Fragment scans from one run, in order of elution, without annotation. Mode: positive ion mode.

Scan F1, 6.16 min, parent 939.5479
663.2507 = 8 / 662.2540 = 25 / 661.2524 = 42 / 631.2256 = 19 / 630.2272 = 60 / 629.2247 = 100 / 598.2004 = 5 / 597.1974 = 11 / 570.2073 = 5 / 569.2031 = 9 / 558.1965 = 14 / 557.1980 = 43 / 556.1956 = 83 / 527.2048 = 14 / 525.1689 = 6 / 524.1683 = 9 / 498.1844 = 11 / 497.1814 = 17

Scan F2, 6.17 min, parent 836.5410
681.4595 = 10 / 495.1943 = 21 / 494.1918 = 73 / 463.1680 = 19 / 462.1663 = 71 / 444.1606 = 4 / 434.1787 = 11 / 416.1611 = 17 / 404.1523 = 27 / 403.1502 = 100 / 388.1732 = 7 / 371.1291 = 4 / 343.1356 = 23 / 327.1389 = 9 / 97.1018 = 4 / 83.0864 = 8

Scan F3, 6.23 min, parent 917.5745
917.5740 = 31 / 877.5511 = 18 / 859.5383 = 57 / 641.2648 = 12 / 640.2849 = 39 / 639.2817 = 85 / 622.2725 = 12 / 621.2725 = 29 / 607.2579 = 12 / 599.2490 = 48 / 581.2393 = 100 / 580.2640 = 26 / 579.2607 = 59 / 571.2551 = 15 / 566.2493 = 21 / 565.2440 = 44 / 552.2725 = 31 / 551.2648 = 27 / 521.2593 = 17 / 504.2473 = 19 / 503.2434 = 43 / 465.2302 = 18

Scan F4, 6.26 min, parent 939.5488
663.2499 = 7 / 662.2544 = 23 / 661.2510 = 39 / 631.2262 = 20 / 630.2275 = 57 / 629.2247 = 100 / 601.2304 = 4 / 598.2004 = 6 / 597.1990 = 10 / 570.2070 = 5 / 569.2028 = 9 / 558.1965 = 14 / 557.1981 = 42 / 556.1957 = 85 / 527.2032 = 6 / 524.1674 = 8 / 498.1833 = 10 / 497.1812 = 21

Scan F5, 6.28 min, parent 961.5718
961.5797 = 100 / 894.5665 = 9 / 893.5712 = 28 / 683.3716 = 8 / 682.3664 = 20 / 681.3481 = 30 / 653.2747 = 24 / 644.3423 = 5 / 637.2417 = 9 / 635.2589 = 10 / 560.2210 = 6 / 540.2458 = 37 / 539.2403 = 95 / 405.1359 = 6 / 371.7818 = 6 / 347.0977 = 6 / 332.8466 = 5 / 210.0578 = 5 / 97.0295 = 4 / 95.0864 = 5 / 91.0397 = 5

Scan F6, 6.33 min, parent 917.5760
917.5784 = 49 / 885.5576 = 13 / 641.2948 = 13 / 640.2858 = 46 / 639.2811 = 100 / 608.2606 = 13 / 607.2558 = 27 / 581.2755 = 12 / 580.2654 = 44 / 579.2609 = 81 / 566.2481 = 31 / 565.2447 = 84 / 552.2714 = 37 / 551.2650 = 16 / 547.2318 = 13 / 522.2591 = 13 / 521.2548 = 29 / 504.2472 = 37 / 503.2442 = 92 / 479.2437 = 11 / 466.2334 = 11 / 465.2284 = 32

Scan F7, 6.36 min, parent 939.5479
663.2510 = 8 / 662.2530 = 23 / 661.2513 = 38 / 631.2251 = 19 / 630.2272 = 54 / 629.2247 = 98 / 603.2318 = 11 / 602.2329 = 26 / 601.2297 = 30 / 597.1985 = 9 / 570.2088 = 6 / 569.2042 = 8 / 558.1962 = 16 / 557.1973 = 54 / 556.1954 = 100 / 555.1882 = 6 / 526.2217 = 8 / 525.2120 = 7 / 524.1675 = 8 / 515.1804 = 5 / 498.1843 = 10 / 497.1806 = 21

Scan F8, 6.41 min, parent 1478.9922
895.5641 = 4 / 894.5585 = 16 / 893.5543 = 16 / 615.2589 = 6 / 607.4319 = 10 / 573.4988 = 4 / 541.2484 = 8 / 540.2444 = 51 / 539.2417 = 100

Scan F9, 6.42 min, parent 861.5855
861.5935 = 75 / 584.2950 = 35 / 583.2922 = 100 / 582.2842 = 37 / 567.2697 = 8 / 553.2817 = 5 / 552.2787 = 13 / 551.2621 = 21 / 537.2546 = 5 / 536.2408 = 32 / 535.2324 = 35 / 519.2452 = 5 / 517.2313 = 12 / 496.2515 = 6 / 479.2508 = 10 / 475.2228 = 14 / 464.2278 = 12 / 463.2141 = 20 / 450.2052 = 5 / 449.2048 = 13

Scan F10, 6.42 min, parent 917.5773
917.5786 = 49 / 886.5543 = 15 / 885.5535 = 15 / 641.2914 = 11 / 640.2849 = 48 / 639.2814 = 100 / 607.2552 = 27 / 581.2697 = 11 / 580.2646 = 50 / 579.2604 = 87 / 566.2479 = 36 / 565.2441 = 87 / 553.2767 = 12 / 552.2724 = 34 / 547.2343 = 13 / 522.2576 = 12 / 521.2546 = 32 / 504.2473 = 36 / 503.2440 = 89 / 480.2508 = 15 / 466.2329 = 11 / 465.2286 = 31

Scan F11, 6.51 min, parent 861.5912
861.5955 = 91 / 755.4718 = 5 / 635.4653 = 21 / 584.2979 = 37 / 583.2920 = 100 / 582.2838 = 38 / 567.2698 = 9 / 552.2806 = 6 / 551.2722 = 18 / 537.2521 = 6 / 536.2401 = 30 / 535.2328 = 41 / 523.2415 = 5 / 517.2336 = 15 / 496.2492 = 4 / 479.2498 = 12 / 476.2229 = 5 / 475.2151 = 20 / 464.2261 = 18 / 463.2151 = 31 / 449.2063 = 18 / 180.1042 = 6

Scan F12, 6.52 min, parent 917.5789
917.5789 = 43 / 885.5537 = 15 / 640.2847 = 43 / 639.2816 = 98 / 621.2719 = 13 / 607.2550 = 31 / 581.2703 = 13 / 580.2643 = 59 / 579.2604 = 99 / 566.2480 = 40 / 565.2448 = 99 / 553.2750 = 15 / 552.2727 = 38 / 547.2339 = 14 / 522.2582 = 12 / 521.2549 = 35 / 504.2473 = 39 / 503.2440 = 100 / 480.2510 = 19 / 479.2439 = 13 / 466.2312 = 13 / 465.2287 = 35

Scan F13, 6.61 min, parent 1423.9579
894.5569 = 10 / 893.5553 = 16 / 615.2551 = 5 / 554.3933 = 4 / 553.3884 = 13 / 540.2448 = 32 / 539.2416 = 100 / 313.1803 = 13 / 299.0607 = 6 / 239.0951 = 5 / 91.0575 = 4

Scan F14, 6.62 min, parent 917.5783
917.5776 = 49 / 886.5561 = 35 / 885.5528 = 40 / 640.2856 = 43 / 639.2819 = 99 / 622.2745 = 18 / 621.2711 = 46 / 608.2580 = 19 / 607.2544 = 47 / 606.2477 = 16 / 580.2641 = 45 / 579.2603 = 84 / 566.2479 = 33 / 565.2448 = 79 / 561.2506 = 17 / 552.2719 = 40 / 547.2343 = 22 / 521.2549 = 36 / 504.2477 = 38 / 503.2438 = 100 / 480.2511 = 16 / 465.2283 = 31

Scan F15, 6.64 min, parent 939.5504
663.2549 = 6 / 662.2531 = 20 / 661.2515 = 35 / 631.2267 = 19 / 630.2278 = 57 / 629.2249 = 96 / 598.2010 = 4 / 597.1982 = 10 / 587.2158 = 4 / 570.2099 = 7 / 569.2041 = 10 / 558.1964 = 14 / 557.1978 = 59 / 556.1956 = 100 / 525.1655 = 6 / 524.1654 = 9 / 499.1806 = 5 / 498.1830 = 11 / 497.1812 = 25

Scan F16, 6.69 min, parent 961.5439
894.5560 = 6 / 893.5508 = 9 / 619.2426 = 4 / 615.2700 = 4 / 562.2374 = 5 / 561.2234 = 15 / 540.2438 = 38 / 539.2413 = 100

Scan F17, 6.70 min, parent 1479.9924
894.5595 = 8 / 893.5555 = 15 / 615.2582 = 5 / 610.4526 = 5 / 609.4485 = 12 / 540.2440 = 28 / 539.2414 = 100

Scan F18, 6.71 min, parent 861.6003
861.5904 = 54 / 840.7548 = 6 / 830.6000 = 5 / 783.9918 = 5 / 650.2125 = 5 / 636.4673 = 53 / 635.4642 = 100 / 584.3068 = 25 / 583.2920 = 80 / 582.2929 = 20 / 551.2706 = 10 / 536.2482 = 22 / 535.2451 = 23 / 509.2634 = 5 / 480.2541 = 6 / 475.2181 = 9 / 464.2247 = 7 / 463.2198 = 24 / 449.6637 = 5 / 375.2564 = 22 / 126.8649 = 5 / 81.0708 = 5

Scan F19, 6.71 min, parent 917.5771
917.5783 = 34 / 886.5561 = 40 / 885.5521 = 55 / 640.2841 = 38 / 639.2814 = 84 / 622.2741 = 20 / 621.2711 = 39 / 608.2564 = 20 / 607.2543 = 59 / 606.2471 = 21 / 580.2641 = 46 / 579.2604 = 83 / 566.2473 = 33 / 565.2444 = 78 / 561.2502 = 17 / 553.2748 = 16 / 552.2723 = 46 / 547.2341 = 30 / 521.2549 = 37 / 504.2479 = 40 / 503.2439 = 100 / 465.2287 = 30

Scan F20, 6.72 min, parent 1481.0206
894.5604 = 15 / 893.5555 = 15 / 615.2661 = 5 / 610.4654 = 6 / 609.4514 = 15 / 541.2460 = 8 / 540.2448 = 48 / 539.2417 = 100

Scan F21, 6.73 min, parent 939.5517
663.2520 = 7 / 662.2551 = 18 / 661.2512 = 33 / 631.2258 = 18 / 630.2279 = 60 / 629.2255 = 98 / 598.2031 = 4 / 597.2012 = 7 / 570.2098 = 7 / 569.2026 = 9 / 558.1968 = 17 / 557.1978 = 56 / 556.1956 = 100 / 525.1670 = 4 / 524.1678 = 8 / 498.1841 = 9 / 497.1810 = 15

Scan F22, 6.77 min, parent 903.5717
885.5652 = 10 / 626.2850 = 49 / 625.2849 = 100 / 624.3028 = 25 / 609.2772 = 8 / 608.2692 = 10 / 607.2578 = 37 / 593.2528 = 23 / 592.2686 = 7 / 581.2849 = 7 / 566.2636 = 21 / 565.2622 = 57 / 549.2526 = 7 / 548.2466 = 9 / 547.2435 = 24 / 539.2693 = 31 / 538.2571 = 70 / 537.2501 = 49 / 521.2646 = 30 / 504.2584 = 21 / 503.2434 = 52 / 465.2325 = 11

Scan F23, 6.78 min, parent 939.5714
684.3669 = 7 / 683.3615 = 16 / 663.2500 = 5 / 662.2541 = 21 / 661.2526 = 32 / 659.3641 = 7 / 631.2267 = 17 / 630.2283 = 52 / 629.2258 = 99 / 597.1998 = 8 / 570.2117 = 7 / 569.2045 = 10 / 558.1965 = 18 / 557.1979 = 53 / 556.1957 = 100 / 524.1683 = 6 / 521.3093 = 8 / 498.1829 = 9 / 497.1820 = 16 / 405.1372 = 7 / 97.0285 = 6 / 85.0294 = 5

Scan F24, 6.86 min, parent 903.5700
903.5709 = 34 / 886.5768 = 14 / 885.5539 = 22 / 626.2691 = 39 / 625.2656 = 100 / 608.2716 = 12 / 607.2519 = 23 / 595.2640 = 11 / 581.2828 = 13 / 566.2490 = 26 / 565.2576 = 43 / 548.2504 = 11 / 547.2333 = 20 / 539.2623 = 26 / 538.2562 = 78 / 537.2494 = 52 / 522.2674 = 12 / 521.2558 = 27 / 504.2469 = 22 / 503.2442 = 51 / 493.2622 = 16 / 465.2292 = 18

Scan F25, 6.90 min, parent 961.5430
894.5596 = 9 / 893.5520 = 10 / 619.2419 = 4 / 615.2565 = 5 / 601.5205 = 5 / 562.2275 = 7 / 561.2228 = 16 / 540.2441 = 39 / 539.2414 = 100 / 340.2982 = 4 / 339.2885 = 7 / 337.2730 = 12 / 95.0864 = 4 / 81.0707 = 5

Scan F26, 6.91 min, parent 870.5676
594.2788 = 22 / 593.2755 = 99 / 592.2678 = 33 / 534.2574 = 23 / 533.2544 = 100 / 461.2315 = 8 / 460.2245 = 10 / 459.2172 = 12

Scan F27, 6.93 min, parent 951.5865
951.5819 = 49 / 920.5817 = 10 / 860.5662 = 8 / 673.2945 = 9 / 672.2947 = 19 / 613.2762 = 26 / 598.2379 = 44 / 597.2335 = 100 / 582.2500 = 10 / 581.2502 = 25 / 580.2387 = 19 / 571.2656 = 8 / 553.2567 = 8 / 539.2285 = 36 / 538.2203 = 47 / 537.2304 = 8 / 495.2484 = 25 / 484.2565 = 8 / 482.2349 = 9 / 465.2389 = 10 / 458.1824 = 8 / 406.1931 = 21

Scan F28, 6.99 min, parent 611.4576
611.4656 = 100 / 583.5374 = 3 / 583.4399 = 3 / 392.9274 = 2 / 350.6522 = 2 / 331.2287 = 9 / 310.3127 = 4 / 282.2837 = 3 / 281.2965 = 3 / 222.0442 = 2 / 140.9033 = 2 / 77.0688 = 2

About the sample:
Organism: Zea mays with Bacillus subtilis
Instrument: Q-Exactive
Preparation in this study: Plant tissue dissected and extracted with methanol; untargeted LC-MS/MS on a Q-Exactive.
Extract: methanol
Treatment: Bacillus subtilis inoculation
Material: corn plant tissue
Project: Corn-Bacillus Interaction V
